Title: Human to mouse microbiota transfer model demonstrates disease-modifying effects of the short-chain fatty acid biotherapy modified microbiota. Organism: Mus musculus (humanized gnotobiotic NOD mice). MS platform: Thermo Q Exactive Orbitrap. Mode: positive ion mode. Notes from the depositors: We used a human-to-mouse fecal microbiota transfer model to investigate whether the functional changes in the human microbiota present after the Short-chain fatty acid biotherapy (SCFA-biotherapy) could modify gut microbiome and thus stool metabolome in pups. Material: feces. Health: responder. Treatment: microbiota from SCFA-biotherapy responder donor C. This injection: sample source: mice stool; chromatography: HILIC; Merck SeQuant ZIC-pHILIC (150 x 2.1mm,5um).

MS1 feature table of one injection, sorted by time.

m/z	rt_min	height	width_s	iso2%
371.181	10.27	1.4e6	61	-
350.183	10.27	1.2e6	20	-
352.186	10.27	1.1e6	27	-
250.081	10.28	4.6e6	15	-
214.071	10.28	3.8e6	27	-
375.177	10.28	1.8e6	33	-
245.150	10.28	1.7e6	14	-
216.135	10.28	1.4e6	39	-
184.109	10.28	1.0e6	17	-
392.183	10.28	9.4e5	22	-
178.062	10.30	5.0e6	20	-
296.150	10.30	3.8e6	18	-
212.104	10.30	3.5e6	17	-
223.072	10.30	3.1e6	15	-
199.072	10.30	2.9e6	13	-
491.251	10.30	2.0e6	15	-
182.045	10.30	1.2e6	16	-
157.061	10.31	1.9e6	28	-
181.098	10.31	1.4e6	17	-
308.113	10.31	1.2e6	29	-
256.150	10.31	1.1e6	12	-
406.183	10.33	2.5e6	31	-
110.060	10.33	1.5e6	25	-
248.103	10.33	1.3e6	14	-
344.147	10.33	9.5e5	10	-
196.004	10.34	4.1e6	12	-
309.145	10.34	3.6e6	19	-
398.145	10.34	2.3e6	27	-
141.074	10.34	1.9e6	12	-
132.112	10.34	1.8e6	18	-
258.146	10.36	1.3e6	32	-
262.098	10.36	9.6e5	6	-
218.093	10.37	1.9e6	18	-
291.156	10.37	9.3e5	10	-
321.107	10.39	1.8e6	19	-
141.081	10.39	1.6e6	5	-
141.057	10.39	1.5e6	5	-
282.119	10.39	1.1e6	32	-
364.187	10.39	9.6e5	21	-
323.124	10.40	3.3e6	31	-
232.130	10.40	2.8e6	14	-
138.019	10.40	1.9e6	14	-
305.117	10.40	1.8e6	13	-
312.157	10.40	1.7e6	16	-
165.076	10.40	1.6e6	13	-
328.125	10.40	1.5e6	14	-
336.192	10.40	1.3e6	33	-
167.599	10.42	3.8e6	17	-
155.046	10.42	3.1e6	15	-
334.192	10.42	2.1e6	15	-
452.214	10.42	1.8e6	19	-
294.096	10.42	1.7e6	42	-
132.066	10.42	1.5e6	31	-
354.167	10.42	1.4e6	58	-
322.177	10.42	1.3e6	6	-
769.162	10.43	2.1e6	19	-
314.137	10.43	1.9e6	20	-
265.082	10.43	1.5e6	25	-
266.175	10.43	1.1e6	12	-
154.085	10.43	1.0e6	13	-
294.182	10.45	4.9e6	19	-
375.203	10.45	2.5e6	15	-
173.093	10.45	2.2e6	20	-
306.182	10.45	2.0e6	25	-
309.107	10.45	1.9e6	47	-
289.119	10.45	1.8e6	15	-
414.139	10.45	1.2e6	35	-
144.982	10.45	1.2e6	28	-
215.140	10.45	1.1e6	22	-
385.162	10.45	1.0e6	23	-
318.155	10.45	1.0e6	8	-
136.040	10.45	9.7e5	15	-
188.103	10.46	3.4e6	29	-
130.050	10.46	3.0e6	36	-
178.108	10.46	2.4e6	15	-
214.091	10.46	2.0e6	32	-
399.208	10.46	1.4e6	17	-
180.066	10.46	1.3e6	35	-
172.061	10.46	1.2e6	55	-
179.107	10.46	1.1e6	42	-
352.152	10.46	1.1e6	35	-
239.114	10.48	3.0e6	30	-
152.071	10.48	1.4e6	27	-
367.169	10.49	3.2e6	12	-
326.182	10.49	2.0e6	16	-
271.166	10.49	1.2e6	9	-
193.028	10.49	1.0e6	12	-
264.098	10.49	9.6e5	24	-
132.120	10.51	2.5e6	6	-
551.159	10.51	2.5e6	15	-
203.056	10.51	1.4e6	20	-
355.187	10.51	1.1e6	11	-
134.106	10.51	1.1e6	12	-
401.168	10.51	1.1e6	22	-
341.169	10.52	3.5e6	15	-
165.103	10.52	1.9e6	17	-
92.110	10.52	1.9e6	14	-
132.092	10.52	1.7e6	15	-
290.172	10.52	1.3e6	13	-
483.248	10.52	1.2e6	13	-
